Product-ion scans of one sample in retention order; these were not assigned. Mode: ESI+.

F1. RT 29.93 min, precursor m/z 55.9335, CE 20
strong (>30%): 40.987 52.172

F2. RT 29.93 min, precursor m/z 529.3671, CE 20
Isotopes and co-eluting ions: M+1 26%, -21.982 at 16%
strong (>30%): 89.059 283.802 291.230 373.816 468.171 529.367
medium (5-30%): 96.876 155.882 176.202 277.918 354.167 441.479 445.106 481.252 527.315

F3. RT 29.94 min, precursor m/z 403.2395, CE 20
strong (>30%): 169.942 213.997 403.244
medium (5-30%): 252.156 293.874 351.769 377.315 397.734

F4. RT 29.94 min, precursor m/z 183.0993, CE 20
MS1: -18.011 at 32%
strong (>30%): 53.037
medium (5-30%): 51.013 113.972 127.141

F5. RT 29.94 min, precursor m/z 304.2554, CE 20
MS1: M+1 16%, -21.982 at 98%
strong (>30%): 142.959 164.002 177.910 227.900 243.097
medium (5-30%): 59.989 74.933 106.018 142.160 190.155 218.207 243.756 279.287 288.252 296.813

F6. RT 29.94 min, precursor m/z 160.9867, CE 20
strong (>30%): 56.942 72.937
medium (5-30%): 42.340 52.684 77.970 96.322 97.414 123.171

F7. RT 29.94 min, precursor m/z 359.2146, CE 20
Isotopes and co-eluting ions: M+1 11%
strong (>30%): 44.013 67.054 71.086 267.269
medium (5-30%): 46.915 51.965 73.946 197.772 213.914 217.251 275.243 298.913

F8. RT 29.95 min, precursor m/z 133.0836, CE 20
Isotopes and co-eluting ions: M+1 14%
strong (>30%): 41.897 61.019 65.468 68.766 77.344 85.898 100.839 110.424 119.088 127.577

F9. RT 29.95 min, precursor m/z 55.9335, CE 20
strong (>30%): 55.932
medium (5-30%): 47.069

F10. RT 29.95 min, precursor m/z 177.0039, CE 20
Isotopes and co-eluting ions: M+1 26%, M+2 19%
strong (>30%): 58.065 103.009
medium (5-30%): 64.836 67.425 77.997 92.149 99.217 107.245 107.329 140.381 158.214 164.777 169.561 170.485

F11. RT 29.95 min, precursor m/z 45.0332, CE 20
strong (>30%): 44.979
medium (5-30%): 45.299

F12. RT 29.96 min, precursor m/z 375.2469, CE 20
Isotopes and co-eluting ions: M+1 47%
strong (>30%): 375.245
medium (5-30%): 95.082 129.052 145.062 199.964 312.293 332.892
weak (<5%): 69.056 105.917 173.194 200.771 214.080 217.029 218.802 245.824 269.748 303.857 328.149

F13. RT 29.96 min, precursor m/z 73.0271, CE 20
strong (>30%): 41.095 41.233 50.757 66.571

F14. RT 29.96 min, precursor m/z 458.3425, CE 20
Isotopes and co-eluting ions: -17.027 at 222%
strong (>30%): 45.037 55.933 136.054 231.846 255.155 264.886 304.815 441.314 442.318
medium (5-30%): 79.873 88.091 121.114 176.854 240.128 354.830 409.244

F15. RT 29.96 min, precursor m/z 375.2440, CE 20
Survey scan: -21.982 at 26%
strong (>30%): 55.053 375.242
medium (5-30%): 81.008 84.864 84.912 157.863 196.109 217.156 235.861 261.218 293.821

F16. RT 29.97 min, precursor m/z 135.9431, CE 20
strong (>30%): 43.984 53.037
medium (5-30%): 55.764 71.842 80.847 104.033

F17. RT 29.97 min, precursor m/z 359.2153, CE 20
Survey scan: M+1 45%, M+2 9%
strong (>30%): 254.014 283.908
medium (5-30%): 110.948 140.903 172.137 199.830 214.895 254.151

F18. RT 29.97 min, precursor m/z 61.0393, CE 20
strong (>30%): 59.929

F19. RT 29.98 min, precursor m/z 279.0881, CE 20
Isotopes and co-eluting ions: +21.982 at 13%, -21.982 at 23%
strong (>30%): 56.941 100.931 100.966 112.967 114.982 118.943 136.952 158.974 176.980 179.070 202.994 224.928
medium (5-30%): 54.946 86.012 102.885 116.961 132.979 135.944 141.101 159.977 193.153 203.202 209.130

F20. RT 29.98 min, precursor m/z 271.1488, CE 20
strong (>30%): 102.948 114.958 177.042 191.950 205.933
medium (5-30%): 91.872 103.908 110.932 134.938 151.003 267.209

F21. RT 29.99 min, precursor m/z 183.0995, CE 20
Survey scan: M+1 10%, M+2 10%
strong (>30%): 44.990 56.402 76.484 110.302 121.201 121.498 167.740 174.591

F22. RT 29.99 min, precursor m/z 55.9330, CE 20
strong (>30%): 55.933
medium (5-30%): 47.982

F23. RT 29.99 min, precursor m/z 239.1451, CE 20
strong (>30%): 45.034
medium (5-30%): 41.039 56.946 93.017 227.956
weak (<5%): 40.016 66.448 77.701 103.029 124.865 139.608 146.120 160.906 210.070

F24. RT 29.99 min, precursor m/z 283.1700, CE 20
strong (>30%): 43.018 43.054 45.033 55.054 57.071 69.069 73.027 146.973 177.159 218.495
medium (5-30%): 42.536 122.921 149.831 154.863 165.064 194.689 198.183 240.084 254.778 263.951 264.866 265.054

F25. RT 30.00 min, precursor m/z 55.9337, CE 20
strong (>30%): 55.934
medium (5-30%): 50.380

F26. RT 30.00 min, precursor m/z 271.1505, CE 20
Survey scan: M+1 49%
strong (>30%): 45.035 254.247
medium (5-30%): 184.920 264.825

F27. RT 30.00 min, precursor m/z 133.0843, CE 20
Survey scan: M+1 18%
strong (>30%): 44.886 45.631 46.590 49.200 89.132 116.238

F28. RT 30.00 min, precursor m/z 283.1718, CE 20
strong (>30%): 45.033 69.070
medium (5-30%): 57.068 89.058 130.935 135.115 136.118 149.126 181.013
weak (<5%): 40.397 51.031 80.968 107.551 129.974 145.134 205.340 269.103

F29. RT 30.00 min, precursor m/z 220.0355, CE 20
strong (>30%): 56.941 118.940 203.137
medium (5-30%): 41.461 46.865 52.608 54.346 64.768 108.806 146.221

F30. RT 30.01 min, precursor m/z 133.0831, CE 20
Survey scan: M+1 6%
strong (>30%): 44.581 62.879 69.255 76.168 76.633 99.596 110.869 119.569 123.237

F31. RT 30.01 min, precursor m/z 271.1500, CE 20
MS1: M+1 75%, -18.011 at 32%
strong (>30%): 55.935 132.902 148.988 150.934 228.954 242.250
medium (5-30%): 72.045 76.872 109.121 154.885 170.951 181.046 187.993 218.091 234.737

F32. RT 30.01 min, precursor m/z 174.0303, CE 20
strong (>30%): 44.990
medium (5-30%): 41.615 52.711 59.765 62.351 79.639 112.321 131.798 157.085 159.002

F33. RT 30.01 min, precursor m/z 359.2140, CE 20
strong (>30%): 57.070 166.933 185.942 261.877 263.032
medium (5-30%): 50.030 109.939 263.721 285.964 293.837 299.361 311.693 356.436

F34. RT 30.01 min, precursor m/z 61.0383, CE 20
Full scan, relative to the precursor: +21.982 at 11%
strong (>30%): 41.035 41.100 45.948 46.360 56.694 58.002

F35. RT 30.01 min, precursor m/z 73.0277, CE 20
strong (>30%): 47.589 59.271 63.409 64.849

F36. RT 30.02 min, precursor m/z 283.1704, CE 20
strong (>30%): 55.053 57.069 69.069 89.055 131.981
medium (5-30%): 42.495 45.033 59.312 61.948 78.398 80.136 110.940 135.816 135.914 142.096 164.261 166.720 169.966 188.504 192.014 227.910

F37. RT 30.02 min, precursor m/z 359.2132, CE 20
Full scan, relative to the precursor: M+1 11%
strong (>30%): 252.890 341.297 359.217
medium (5-30%): 73.016 194.058 206.134

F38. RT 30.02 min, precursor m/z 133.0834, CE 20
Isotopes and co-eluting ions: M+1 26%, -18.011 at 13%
strong (>30%): 62.329 86.868

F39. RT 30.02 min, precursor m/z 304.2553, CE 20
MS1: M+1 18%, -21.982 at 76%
strong (>30%): 145.929 207.941 209.058
medium (5-30%): 121.131 131.828 265.818 289.831

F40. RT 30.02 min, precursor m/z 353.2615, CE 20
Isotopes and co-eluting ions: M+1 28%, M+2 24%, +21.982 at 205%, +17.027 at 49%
strong (>30%): 40.960 45.032 45.042 204.939 276.892
medium (5-30%): 52.940 177.808 243.114 341.382

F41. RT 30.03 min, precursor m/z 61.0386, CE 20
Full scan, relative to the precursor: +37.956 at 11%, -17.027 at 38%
strong (>30%): 50.610

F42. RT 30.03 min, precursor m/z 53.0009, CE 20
strong (>30%): 45.339 50.585

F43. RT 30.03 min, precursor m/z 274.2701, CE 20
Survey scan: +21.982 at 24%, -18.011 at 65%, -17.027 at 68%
strong (>30%): 132.065 197.038 212.996 256.255
medium (5-30%): 72.909 94.104 123.904 149.046 177.205 201.985 208.812

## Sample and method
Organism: Homo sapiens
Acquired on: Bruker TIMS tof MS
Study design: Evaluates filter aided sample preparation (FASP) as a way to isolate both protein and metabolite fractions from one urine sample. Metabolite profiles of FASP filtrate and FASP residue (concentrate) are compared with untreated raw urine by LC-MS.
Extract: FASP filtrate
Material: urine
Sample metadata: chromatography: Reversed phase; Bruker Intensity Solo 1.8 C18-2 (2.1 × 100 mm 1.8 μm 90 Å); factor: Metabolite peak Area
Title: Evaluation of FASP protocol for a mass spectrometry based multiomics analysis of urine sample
